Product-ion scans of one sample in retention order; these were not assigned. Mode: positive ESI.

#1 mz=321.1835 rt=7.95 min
strong (>30%): 321.182
medium (5-30%): 233.072 251.084 272.940 277.105 281.804 303.139 307.120
weak (<5%): 156.897 319.207

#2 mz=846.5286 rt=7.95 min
strong (>30%): 846.531
medium (5-30%): 208.138 563.932 747.733 795.122 807.996 809.030 842.570 842.624 843.582
weak (<5%): 262.104 279.230 303.145 604.313

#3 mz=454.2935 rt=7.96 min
strong (>30%): 89.059 124.083 132.925 166.093 177.119 188.104 232.971 243.149 367.971 389.227 398.715 403.427 451.298 452.300

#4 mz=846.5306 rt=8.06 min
strong (>30%): 846.529
medium (5-30%): 155.067 183.089 225.000 234.950 271.145 416.857 435.233 629.222 769.744 807.989 808.995 825.543 842.562

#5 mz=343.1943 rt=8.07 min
strong (>30%): 343.193
medium (5-30%): 121.064 150.135 163.086 167.061 183.080 187.934 239.976 248.949 251.080 271.046 321.939 327.214 328.096

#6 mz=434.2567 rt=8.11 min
strong (>30%): 431.753 434.257
medium (5-30%): 89.060 133.088 155.096 165.090 169.002 174.070 177.114 209.124 219.129 296.987 309.921 409.236

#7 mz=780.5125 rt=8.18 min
strong (>30%): 780.507
medium (5-30%): 89.059 131.065 133.083 175.102 177.109 205.110 233.187 277.219 304.236 309.193 321.245 353.207 411.783

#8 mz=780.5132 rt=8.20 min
strong (>30%): 780.513
medium (5-30%): 119.084 131.074 133.088 139.074 155.061 177.121 233.194 247.220 265.165 277.216 283.178 642.983 713.433

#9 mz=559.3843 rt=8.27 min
strong (>30%): 89.057 133.088 277.220 447.255 559.390
medium (5-30%): 121.037 165.101 177.112 210.114 233.193 235.129 284.168 343.705 453.293

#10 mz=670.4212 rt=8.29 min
strong (>30%): 670.420
medium (5-30%): 155.068 667.475 668.462
weak (<5%): 132.982 199.097 287.151 305.106 419.225 435.226 454.266 597.320 667.358 668.404

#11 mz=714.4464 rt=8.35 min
strong (>30%): 714.449
weak (<5%): 151.039 186.065 243.120 262.100 271.148 313.895 350.023 435.216 479.255 548.711 641.368 710.501 711.494

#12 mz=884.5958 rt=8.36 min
strong (>30%): 884.593
medium (5-30%): 121.063 121.106 133.083 233.191 277.210 487.798 499.044 627.724 666.180 741.448 755.699 787.468 868.576

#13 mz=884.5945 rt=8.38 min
strong (>30%): 884.590
medium (5-30%): 89.062 135.046 147.076 249.061 277.219 358.868 400.857 654.841 686.946 755.819 817.467 867.591 882.375

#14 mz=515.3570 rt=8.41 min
strong (>30%): 89.060 133.084 165.093 233.188 277.219 403.227 495.394 515.357
medium (5-30%): 147.081 177.104 307.931 321.248 455.271 483.988

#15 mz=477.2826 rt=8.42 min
strong (>30%): 477.284
medium (5-30%): 89.061 162.092 188.110 196.095 270.146 365.154 459.280 475.264 475.334
weak (<5%): 203.112 376.782 412.226 465.807

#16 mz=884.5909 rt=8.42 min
strong (>30%): 884.596
medium (5-30%): 89.063 121.069 133.084 163.116 165.091 233.193 278.237 436.210 464.811 486.277 756.438 867.582 868.562

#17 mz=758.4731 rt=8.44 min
strong (>30%): 758.478
medium (5-30%): 435.224 754.524
weak (<5%): 128.955 133.087 155.068 227.916 246.134 249.089 388.767 575.132 646.399 696.363 750.378

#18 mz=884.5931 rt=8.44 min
strong (>30%): 884.594
medium (5-30%): 89.060 90.045 119.084 121.061 147.082 164.084 233.189 240.885 246.115 667.142 741.347 831.472 867.581

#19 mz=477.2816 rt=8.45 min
strong (>30%): 477.284
medium (5-30%): 155.102 196.963 199.095 221.130 345.173 383.033 411.737 416.979 419.231 460.288 466.324 467.788 474.348

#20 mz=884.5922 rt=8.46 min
strong (>30%): 884.592
medium (5-30%): 131.068 147.072 162.921 233.189 235.130 235.204 278.219 283.171 639.373 668.715 802.844 841.406 867.548

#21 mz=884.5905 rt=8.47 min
strong (>30%): 884.593
medium (5-30%): 89.057 128.939 131.003 135.083 233.188 277.215 353.208 393.425 414.832 517.788 618.384 675.764 746.744

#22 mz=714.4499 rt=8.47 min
strong (>30%): 714.450
medium (5-30%): 710.509
weak (<5%): 141.070 155.062 175.070 188.063 243.115 255.156 301.145 375.199 391.198 431.745 641.325 710.451

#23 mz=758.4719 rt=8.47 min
strong (>30%): 758.475
medium (5-30%): 185.078
weak (<5%): 82.949 89.062 203.096 227.127 262.103 331.188 391.190 507.277 531.193 599.210 673.825 754.514

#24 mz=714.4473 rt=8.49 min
strong (>30%): 714.448
weak (<5%): 134.092 171.081 243.110 287.151 304.888 463.207 463.256 479.263 601.309 640.474 641.345 711.506 712.508

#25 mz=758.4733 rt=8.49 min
strong (>30%): 758.475
medium (5-30%): 227.116 754.518 755.520
weak (<5%): 90.059 135.044 232.095 235.195 287.146 303.141 419.226 685.363 686.370 742.517

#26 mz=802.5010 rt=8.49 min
strong (>30%): 802.504
medium (5-30%): 375.195 729.405 730.414 798.548
weak (<5%): 159.109 199.089 243.135 287.167 288.159 463.249 479.256 778.140 799.541

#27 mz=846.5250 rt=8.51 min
strong (>30%): 846.528
medium (5-30%): 87.046 117.090 223.956 243.119 324.918 507.276 757.046 763.749 781.478 787.925 808.007 842.567 843.576

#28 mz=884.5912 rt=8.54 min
strong (>30%): 884.595
medium (5-30%): 89.056 133.084 165.094 175.094 177.117 219.118 233.187 277.217 528.937 670.724 838.516 867.596 868.572

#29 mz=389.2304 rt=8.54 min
strong (>30%): 387.219 389.229
medium (5-30%): 387.726
weak (<5%): 135.001 183.076 205.086 261.168 284.844 299.039 322.886 336.037 343.072 345.279 353.210

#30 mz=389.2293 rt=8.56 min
strong (>30%): 387.221 389.232
medium (5-30%): 102.065 121.064 133.090 183.060 183.980 240.105 258.963 268.985 338.152 371.190 371.231
weak (<5%): 233.934

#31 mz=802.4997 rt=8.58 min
strong (>30%): 802.501
medium (5-30%): 253.100 798.543 799.546
weak (<5%): 178.114 185.110 233.191 271.149 279.168 466.033 683.687 753.863 786.886 793.663

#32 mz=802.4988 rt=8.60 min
strong (>30%): 802.499
medium (5-30%): 134.088 175.106 199.085 208.149 215.091 251.134 278.007 280.164 387.241 419.231 463.261 781.506 798.535

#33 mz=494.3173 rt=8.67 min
strong (>30%): 494.315
medium (5-30%): 381.191
weak (<5%): 133.087 147.064 171.038 171.063 188.101 195.138 246.266 345.740 361.242 440.430 486.832 487.828

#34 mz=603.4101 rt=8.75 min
strong (>30%): 89.063 133.084 233.193 277.213 603.416
medium (5-30%): 121.065 165.095 177.111 219.124 234.166 303.237 491.293 557.184 601.517

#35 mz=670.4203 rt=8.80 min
strong (>30%): 670.423
medium (5-30%): 232.093
weak (<5%): 142.058 144.084 199.090 229.104 262.104 315.179 331.166 375.195 387.205 435.232 540.663 650.442

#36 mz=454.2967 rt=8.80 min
strong (>30%): 121.065 164.063 177.111 184.982 233.183 370.246 386.980 389.720 442.775 445.290 445.783 446.287 451.289 452.323

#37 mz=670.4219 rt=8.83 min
strong (>30%): 670.423
medium (5-30%): 667.462
weak (<5%): 133.082 215.094 232.091 243.124 303.140 331.175 360.213 391.233 419.233 630.054 650.446 666.463

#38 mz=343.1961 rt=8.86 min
strong (>30%): 343.194
medium (5-30%): 159.065 196.974 207.046 253.037 264.983 277.089 283.176 289.028 307.058 321.193
weak (<5%): 236.891 325.135 328.203

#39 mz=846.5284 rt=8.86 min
strong (>30%): 846.523
medium (5-30%): 183.101 268.919 274.926 301.905 315.178 484.811 533.583 537.783 612.308 703.933 713.439 808.003 842.568

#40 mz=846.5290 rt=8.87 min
strong (>30%): 846.526
medium (5-30%): 171.067 203.081 214.108 243.121 246.924 523.271 595.330 761.455 773.431 807.996 842.548 842.584 843.577

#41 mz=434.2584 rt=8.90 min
strong (>30%): 431.743 434.259
medium (5-30%): 121.062 133.086 166.093 188.111 216.126 221.128 251.073 317.030 391.135 414.211 415.254 432.271

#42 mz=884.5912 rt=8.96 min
strong (>30%): 884.601
medium (5-30%): 107.072 121.066 133.088 133.104 149.100 209.121 233.184 277.211 366.893 389.214 409.223 867.569 868.587

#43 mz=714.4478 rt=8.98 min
strong (>30%): 714.447
medium (5-30%): 711.496
weak (<5%): 131.070 153.050 155.075 202.082 227.135 287.152 375.197 391.185 425.152 480.251 639.152 710.497

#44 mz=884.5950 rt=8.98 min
strong (>30%): 884.594
medium (5-30%): 89.058 133.079 217.130 233.183 251.081 313.265 459.307 479.243 758.491 867.586 868.584 869.602
weak (<5%): 133.101

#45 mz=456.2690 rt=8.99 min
strong (>30%): 456.265
medium (5-30%): 89.063 123.113 124.083 133.091 235.129 265.160 277.235 283.174 304.182 326.703 389.721 446.284 453.768

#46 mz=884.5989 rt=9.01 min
strong (>30%): 89.055 233.191 884.597
medium (5-30%): 107.087 133.083 159.116 177.113 277.209 321.924 521.792 650.865 669.432 868.595 873.937

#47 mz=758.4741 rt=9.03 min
strong (>30%): 758.479
weak (<5%): 155.068 199.095 202.079 216.099 233.193 315.173 419.225 500.296 507.278 619.865 685.375 754.532 755.528

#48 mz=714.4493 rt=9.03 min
strong (>30%): 714.450
medium (5-30%): 171.062
weak (<5%): 231.083 232.088 235.192 246.120 262.100 271.148 376.210 479.252 622.296 641.353 710.488 711.501

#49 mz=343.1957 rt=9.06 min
strong (>30%): 343.194
medium (5-30%): 89.052 121.031 139.054 177.008 189.041 197.996 233.194 251.189 257.933 262.994 264.948 288.920 327.206

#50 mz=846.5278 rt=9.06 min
strong (>30%): 846.530
medium (5-30%): 151.101 243.116 243.945 245.942 347.177 375.197 387.670 447.490 662.669 767.132 807.996 842.581 843.568

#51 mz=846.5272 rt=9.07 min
strong (>30%): 846.526
medium (5-30%): 234.191 235.955 287.157 292.905 319.929 419.231 427.091 504.832 542.929 564.973 582.738 808.013 842.580

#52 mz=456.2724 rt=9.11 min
strong (>30%): 453.768 456.270
medium (5-30%): 77.043 89.054 103.041 131.070 188.103 192.941 219.135 262.921 270.146 288.167 445.779 453.255

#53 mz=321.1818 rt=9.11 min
strong (>30%): 321.184
medium (5-30%): 132.932 163.920 187.967 205.090 208.134 228.925 253.041 278.137 290.990 301.246 318.892 319.163
weak (<5%): 307.215

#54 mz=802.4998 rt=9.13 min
strong (>30%): 802.501
medium (5-30%): 729.392 798.545 799.556
weak (<5%): 89.061 199.095 216.089 271.131 430.334 463.284 544.890 567.293 732.437 781.538

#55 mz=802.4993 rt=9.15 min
strong (>30%): 802.502
medium (5-30%): 133.089 155.062 781.530 798.543 799.541
weak (<5%): 229.102 236.141 259.127 405.797 523.273 567.295 654.825 659.010

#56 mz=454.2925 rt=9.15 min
strong (>30%): 89.062 114.140 133.083 135.117 221.157 324.227 326.211 354.930 385.991 407.196 428.317 438.221 451.288 454.289

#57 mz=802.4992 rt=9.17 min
strong (>30%): 802.498
medium (5-30%): 199.096 375.189 479.240 551.319 730.401 798.548 799.497
weak (<5%): 262.106 271.155 274.967 287.154 463.274 799.541

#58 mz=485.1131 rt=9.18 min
strong (>30%): 471.330 485.117
medium (5-30%): 89.060 121.062 133.086 159.116 223.065 224.071 225.062 233.192 277.223 321.261 359.204 472.321

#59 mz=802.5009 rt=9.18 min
strong (>30%): 802.500
medium (5-30%): 91.050 135.045 202.079 375.196 462.871 798.537 799.556
weak (<5%): 155.063 232.093 243.119 345.192 567.314 629.564

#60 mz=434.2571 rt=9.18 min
strong (>30%): 434.258
medium (5-30%): 89.057 121.064 133.080 235.135 257.138 312.019 315.220 365.163 376.226 392.208 431.254 431.753 432.242

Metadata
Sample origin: Citrus sinensis
MS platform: maXis 4G
Study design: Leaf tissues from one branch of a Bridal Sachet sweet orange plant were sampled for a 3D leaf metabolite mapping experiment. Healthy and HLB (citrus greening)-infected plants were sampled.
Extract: ethanol (100%)
Material: leaf
Title: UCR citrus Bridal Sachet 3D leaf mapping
